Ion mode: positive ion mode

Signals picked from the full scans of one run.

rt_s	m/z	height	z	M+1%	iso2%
717	358.257	3.1e1	-	-	-
717	291.248	2.1e1	-	-	-
718	115.963	3.3e1	-	-	-
718	410.345	2.8e1	-	-	-
718	113.011	1.9e1	-	-	-
718	523.278	1.3e1	-	-	-
719	100.506	4.7e1	-	-	-
719	423.334	2.1e1	-	-	-
719	137.965	1.7e1	-	-	-
719	366.319	3.2e1	-	-	-
719	223.988	1.9e1	-	-	-
720	125.965	1.3e1	-	-	-
721	140.993	3.5e1	-	-	-
721	130.964	2.7e1	-	-	-
721	314.240	1.4e1	-	-	-
721	165.984	2.0e1	-	-	-
721	124.960	1.3e1	-	-	-
722	415.305	3.8e1	-	-	-
722	141.956	5.6e1	-	-	-
722	313.231	5.1e1	-	-	-
722	402.288	3.0e1	-	-	-
722	157.080	2.0e1	-	-	-
722	100.007	1.6e1	-	-	-
722	507.275	1.1e1	-	-	-
723	579.288	2.9e1	-	-	-
724	445.302	5.8e1	-	-	-
724	143.958	4.9e1	-	-	-
724	459.328	2.8e1	-	-	-
724	138.976	1.6e1	-	-	-
724	437.345	1.1e1	-	-	-
724	241.881	5.2e1	1	20	43
724	349.290	2.6e1	-	-	-
724	140.955	2.1e1	-	-	-
725	142.995	1.5e1	-	-	-
725	169.973	1.4e1	-	-	-
726	182.969	4.3e1	-	-	-
726	415.297	4.1e1	-	-	-
726	379.305	2.8e1	-	-	-
726	327.245	2.7e1	-	-	-
726	113.016	2.0e1	-	-	-
726	144.978	1.9e1	-	-	-
726	533.355	1.3e1	-	-	-
727	335.271	5.4e1	-	-	-
727	112.959	2.0e1	-	-	-
727	110.017	4.6e1	-	-	-
727	440.350	2.8e1	-	-	-
727	410.339	1.8e1	-	-	-
727	125.964	1.3e1	-	-	-
728	497.340	4.9e1	-	-	-
728	371.275	4.4e1	-	-	-
728	111.978	2.0e1	-	-	-
728	528.403	1.5e1	-	-	-
728	313.236	5.4e1	-	-	-
728	128.951	3.9e1	-	-	-
728	415.306	3.4e1	-	-	-
729	484.373	2.8e1	-	-	-
729	165.986	2.4e1	-	-	-
729	159.958	1.8e1	-	-	-
729	101.504	1.1e1	-	-	-
730	112.519	1.9e1	1	16	-
730	156.975	1.6e1	-	-	-
730	143.961	3.7e1	-	-	-
730	130.966	3.2e1	-	-	-
730	579.291	3.1e1	-	-	-
730	533.362	1.9e1	-	-	-
731	140.951	2.0e1	-	-	-
731	423.323	2.2e1	-	-	-
732	371.281	4.1e1	-	-	-
732	154.966	3.0e1	-	-	-
733	484.382	2.9e1	1	21	-
733	112.515	2.7e1	-	-	-
733	484.387	2.3e1	-	-	-
734	143.958	3.7e1	-	-	-
734	145.950	2.7e1	-	-	-
734	184.984	5.5e1	-	-	-
734	440.361	2.5e1	-	-	-
735	186.963	4.7e1	-	-	-
735	115.964	3.7e1	-	-	-
735	415.297	3.4e1	-	-	-
736	139.987	6.6e1	-	-	-
736	111.518	4.4e1	-	-	-
736	241.880	4.1e1	-	-	-
736	100.011	1.7e1	-	-	-
736	101.509	1.1e1	-	-	-
737	327.250	3.2e1	-	-	-
737	126.967	1.6e1	-	-	-
737	415.303	3.8e1	-	-	-
738	184.985	5.1e1	-	-	-
738	154.967	4.1e1	-	-	-
738	349.291	1.6e1	-	-	-
738	124.954	1.1e1	-	-	-
738	102.506	1.1e1	-	-	-
738	454.288	4.2e1	-	-	-
738	140.954	2.1e1	-	-	-
739	243.882	3.0e1	-	-	-
740	283.224	1.3e1	-	-	-
740	111.980	1.9e1	-	-	-
740	108.962	1.3e1	-	-	-
741	113.013	2.3e1	-	-	-
741	182.965	5.2e1	-	-	-
741	223.990	2.5e1	-	-	-
741	137.965	1.7e1	-	-	-
742	154.971	3.7e1	-	-	-
742	100.010	1.5e1	-	-	-
742	335.265	1.3e1	-	-	-
743	117.959	2.1e1	-	-	-
744	115.961	2.7e1	-	-	-
745	284.911	1.7e1	-	-	-
745	112.960	1.4e1	-	-	-
745	182.957	4.1e1	-	-	-
745	128.947	3.2e1	-	-	-
746	184.983	5.6e1	-	-	-
746	140.993	3.6e1	-	-	-
746	111.981	2.0e1	-	-	-
747	139.988	6.3e1	-	-	-
747	101.506	1.4e1	-	-	-
747	241.882	4.5e1	-	-	-
747	523.353	3.9e1	-	-	-
747	517.368	1.5e1	-	-	-
747	142.957	1.2e1	-	-	-
748	480.301	1.3e1	-	-	-
749	113.017	2.8e1	-	-	-
749	143.065	1.2e1	-	-	-
749	165.984	2.8e1	-	-	-
751	284.908	1.6e1	-	-	-
751	517.373	1.5e1	-	-	-
751	186.946	2.3e1	-	-	-
752	126.971	1.3e1	-	-	-
752	301.142	2.9e1	-	-	-
752	142.989	1.7e1	-	-	-
753	145.952	2.6e1	-	-	-
753	125.965	1.7e1	-	-	-
753	101.504	1.2e1	-	-	-
754	143.958	6.3e1	-	-	-
755	128.949	2.7e1	-	-	-
755	101.070	1.9e1	-	-	-
755	137.966	1.4e1	-	-	-
755	165.984	3.3e1	-	-	-
755	112.958	1.7e1	-	-	-
755	242.893	1.2e1	-	-	-
756	158.962	6.3e1	-	-	-
756	141.985	2.8e1	-	-	-
756	182.962	4.9e1	-	-	-
757	140.956	3.0e1	-	-	-
757	157.089	1.2e1	-	-	-
758	156.987	1.2e1	-	-	-
759	241.886	4.4e1	-	-	-
759	184.985	5.6e1	-	-	-
759	473.343	3.3e1	-	-	-
759	301.142	2.1e1	-	-	-
760	243.885	2.8e1	-	-	-
761	517.361	2.2e1	-	-	-
761	100.009	2.0e1	-	-	-
761	140.994	3.9e1	-	-	-
761	128.951	2.7e1	-	-	-
761	130.966	2.1e1	-	-	-
761	125.968	1.9e1	-	-	-
761	245.876	1.7e1	-	-	-
762	110.017	4.4e1	-	-	-
762	241.882	3.6e1	-	-	-
762	473.335	3.5e1	-	-	-
762	149.981	1.1e1	-	-	-
762	115.965	4.4e1	-	-	-
763	512.403	1.4e1	-	-	-
764	137.963	1.6e1	-	-	-
764	256.910	1.2e1	-	-	-
765	149.023	1.8e1	-	-	-
765	101.072	1.2e1	-	-	-
766	243.881	3.1e1	-	-	-
766	158.963	5.3e1	-	-	-
766	138.973	2.0e1	-	-	-
767	145.954	2.5e1	-	-	-
768	474.339	1.6e1	-	-	-
769	113.964	4.8e1	-	-	-
769	149.988	1.1e1	-	-	-
770	184.986	6.2e1	-	-	-
770	243.887	3.2e1	-	-	-
770	337.272	2.8e1	-	-	-
771	473.342	3.4e1	-	-	-
771	100.013	1.8e1	-	-	-
772	178.988	1.4e1	-	-	-
773	108.962	1.3e1	-	-	-
773	112.967	1.2e1	-	-	-
773	158.960	6.3e1	-	-	-
773	186.967	4.3e1	-	-	-
773	126.966	1.6e1	-	-	-
774	184.983	6.7e1	-	-	-
774	115.965	3.2e1	-	-	-
774	429.318	4.6e1	-	-	-
774	128.952	2.6e1	-	-	-
774	341.255	1.8e1	-	-	-
775	223.987	3.3e1	-	-	-
775	243.885	3.2e1	-	-	-
775	117.960	1.7e1	-	-	-
775	137.962	1.6e1	-	-	-
775	142.982	1.5e1	-	-	-
775	128.947	2.0e1	-	-	-
776	429.309	2.8e1	-	-	-
778	186.963	4.8e1	-	-	-
778	243.890	3.7e1	-	-	-
778	125.967	2.8e1	-	-	-
778	130.970	1.4e1	-	-	-
778	301.140	1.3e1	-	-	-
778	386.301	1.1e1	-	-	-
779	101.070	1.7e1	-	-	-
779	144.981	1.4e1	-	-	-
780	101.505	1.5e1	-	-	-
781	241.884	4.4e1	1	26	-
781	337.272	2.1e1	-	-	-
781	114.011	1.2e1	-	-	-
781	184.985	6.4e1	-	-	-
782	256.909	1.2e1	-	-	-
782	101.066	1.9e1	-	-	-
783	149.987	1.1e1	-	-	-
783	108.961	1.5e1	-	-	-
783	111.977	1.1e1	-	-	-
784	341.269	3.2e1	-	-	-
784	385.286	2.8e1	-	-	-
785	125.964	1.4e1	-	-	-
785	145.954	2.7e1	-	-	-
786	184.983	6.4e1	-	-	-
786	242.890	1.3e1	-	-	-
787	385.292	3.2e1	-	-	-
787	896.498	1.7e1	-	-	-
787	101.007	1.4e1	-	-	-
788	140.951	2.6e1	-	-	-
788	178.988	1.5e1	-	-	-
788	100.010	2.0e1	-	-	-
789	223.991	3.7e1	-	-	-
789	165.985	2.9e1	-	-	-
789	157.082	2.2e1	-	-	-
789	337.269	1.9e1	-	-	-
789	114.968	1.4e1	-	-	-
789	101.506	1.3e1	-	-	-
789	142.949	1.1e1	-	-	-
792	245.875	2.1e1	-	-	-
792	140.953	2.8e1	-	-	-
793	141.955	6.3e1	-	-	-
793	145.952	3.3e1	-	-	-
793	243.881	4.5e1	-	-	-
793	128.951	2.7e1	-	-	-
793	149.985	1.2e1	-	-	-
794	141.982	4.8e1	-	-	-
794	108.019	1.1e1	-	-	-
794	130.968	1.5e1	-	-	-
795	140.992	4.3e1	-	-	-
795	465.220	1.3e1	-	-	-
795	531.389	3.3e1	-	-	-
795	137.963	2.8e1	-	-	-
796	113.963	4.4e1	-	-	-
796	101.503	1.6e1	-	-	-
797	158.963	4.4e1	-	-	-
797	487.342	1.4e1	-	-	-
797	113.014	3.3e1	-	-	-
797	144.980	1.3e1	-	-	-
798	108.964	1.4e1	-	-	-
798	313.912	1.4e1	-	-	-
798	531.374	1.7e1	-	-	-
799	165.985	2.6e1	-	-	-
799	284.905	1.2e1	-	-	-
799	145.958	3.1e1	-	-	-
801	115.965	3.6e1	-	-	-
801	241.885	4.5e1	-	-	-
802	243.883	4.1e1	-	-	-
802	113.014	2.5e1	-	-	-
802	447.252	1.8e1	-	-	-
803	182.962	6.4e1	-	-	-
803	505.260	2.3e1	-	-	-
803	337.276	2.0e1	-	-	-
804	311.253	5.5e1	-	-	-
804	157.083	1.6e1	-	-	-
804	140.995	4.9e1	-	-	-
804	115.961	2.7e1	-	-	-
804	539.177	1.1e1	-	-	-
804	143.062	1.1e1	-	-	-
805	223.984	3.7e1	-	-	-
805	101.507	1.3e1	-	-	-
805	126.964	1.2e1	-	-	-
805	505.252	3.3e1	-	-	-
805	341.262	1.3e1	-	-	-
806	101.007	1.1e1	-	-	-
806	185.986	1.1e1	-	-	-
807	137.968	1.9e1	-	-	-
807	313.904	1.2e1	-	-	-
807	128.953	1.8e1	-	-	-
807	100.956	1.2e1	-	-	-
808	115.965	3.5e1	-	-	-
808	138.973	2.4e1	-	-	-
808	112.515	3.5e1	-	-	-
808	142.990	2.1e1	-	-	-
809	165.985	3.2e1	-	-	-
809	144.978	2.3e1	-	-	-
810	115.961	2.9e1	-	-	-
810	447.254	1.9e1	-	-	-
811	241.885	4.0e1	-	-	-
811	125.968	1.6e1	-	-	-
812	241.881	3.6e1	-	-	-
812	125.963	2.0e1	-	-	-
813	182.960	5.8e1	-	-	-
813	243.883	4.8e1	-	-	-
813	145.955	2.8e1	-	-	-
813	108.960	1.2e1	-	-	-
814	143.956	6.7e1	-	-	-
814	157.084	2.2e1	-	-	-
814	178.989	1.5e1	-	-	-
814	143.067	1.2e1	-	-	-
814	140.992	4.6e1	-	-	-
815	487.363	2.8e1	-	-	-
815	443.328	1.6e1	-	-	-
815	539.185	1.2e1	-	-	-
816	186.971	3.7e1	-	-	-
816	245.875	2.4e1	-	-	-
816	101.505	1.6e1	-	-	-
816	243.880	3.4e1	-	-	-
817	140.953	2.0e1	-	-	-
817	447.238	1.1e1	-	-	-
818	223.988	5.0e1	-	-	-
818	124.956	1.3e1	-	-	-
819	186.974	4.2e1	-	-	-
819	337.275	1.2e1	-	-	-
819	183.965	1.4e1	-	-	-
820	165.984	3.2e1	-	-	-
820	154.968	3.1e1	-	-	-
821	284.907	1.8e1	-	-	-
821	157.084	1.5e1	-	-	-
823	100.959	1.3e1	-	-	-
823	313.907	1.8e1	-	-	-
823	101.010	1.4e1	-	-	-
824	241.886	3.7e1	-	-	-
824	112.516	3.4e1	-	-	-
825	101.070	2.4e1	-	-	-
826	115.965	3.6e1	-	-	-
826	178.986	1.4e1	-	-	-
827	243.885	4.9e1	-	-	-
827	145.954	4.0e1	-	-	-
828	311.256	5.2e1	-	-	-
828	154.963	2.6e1	-	-	-
828	117.956	1.4e1	-	-	-
828	385.290	1.6e1	-	-	-
829	142.986	2.5e1	-	-	-
829	137.964	2.1e1	-	-	-
829	245.878	2.5e1	-	-	-
829	128.954	1.8e1	-	-	-
830	186.974	3.7e1	-	-	-
830	100.010	2.7e1	-	-	-
830	113.964	2.9e1	-	-	-
831	599.408	1.4e1	-	-	-
831	111.518	6.2e1	-	-	-
831	223.989	3.9e1	-	-	-
831	145.955	3.1e1	-	-	-
833	241.881	3.4e1	-	-	-
833	117.961	1.2e1	-	-	-
834	141.986	4.0e1	-	-	-
834	100.952	1.2e1	-	-	-
834	182.959	6.7e1	-	-	-
834	158.959	3.0e1	-	-	-
835	113.960	2.4e1	-	-	-
835	440.419	1.3e1	-	-	-
835	550.532	1.1e1	-	-	-
835	141.956	4.4e1	-	-	-
835	125.964	1.5e1	-	-	-
836	138.974	2.0e1	-	-	-
836	243.883	4.5e1	-	-	-
836	165.987	2.7e1	-	-	-
836	702.524	1.3e1	-	-	-
836	548.521	1.1e1	-	-	-
837	256.912	1.9e1	-	-	-
837	110.019	4.0e1	-	-	-
837	154.964	3.1e1	-	-	-
837	429.314	1.4e1	-	-	-
837	602.574	1.2e1	-	-	-
838	600.394	1.5e1	-	-	-
838	617.406	1.9e1	-	-	-
839	186.978	4.8e1	-	-	-
839	531.388	1.5e1	-	-	-
839	443.339	1.3e1	-	-	-
840	599.406	2.4e1	-	-	-
840	167.983	1.2e1	-	-	-
840	117.956	1.5e1	-	-	-
841	562.523	1.1e1	-	-	-
842	195.991	1.4e1	-	-	-
843	284.907	2.7e1	1	26	-
843	487.341	1.5e1	-	-	-
843	241.885	2.9e1	-	-	-
843	615.403	1.8e1	-	-	-
843	707.471	1.2e1	-	-	-
844	223.989	4.6e1	-	-	-
844	145.958	2.7e1	-	-	-
844	617.412	1.9e1	-	-	-
844	616.406	1.7e1	-	-	-
844	355.283	1.6e1	-	-	-
845	599.399	2.7e1	-	-	-
845	137.960	2.0e1	-	-	-
845	570.449	1.3e1	-	-	-
845	478.434	1.4e1	-	-	-
845	466.431	1.4e1	-	-	-
845	144.983	1.3e1	-	-	-
845	464.416	1.1e1	-	-	-
845	564.529	1.1e1	-	-	-
846	141.958	4.9e1	-	-	-
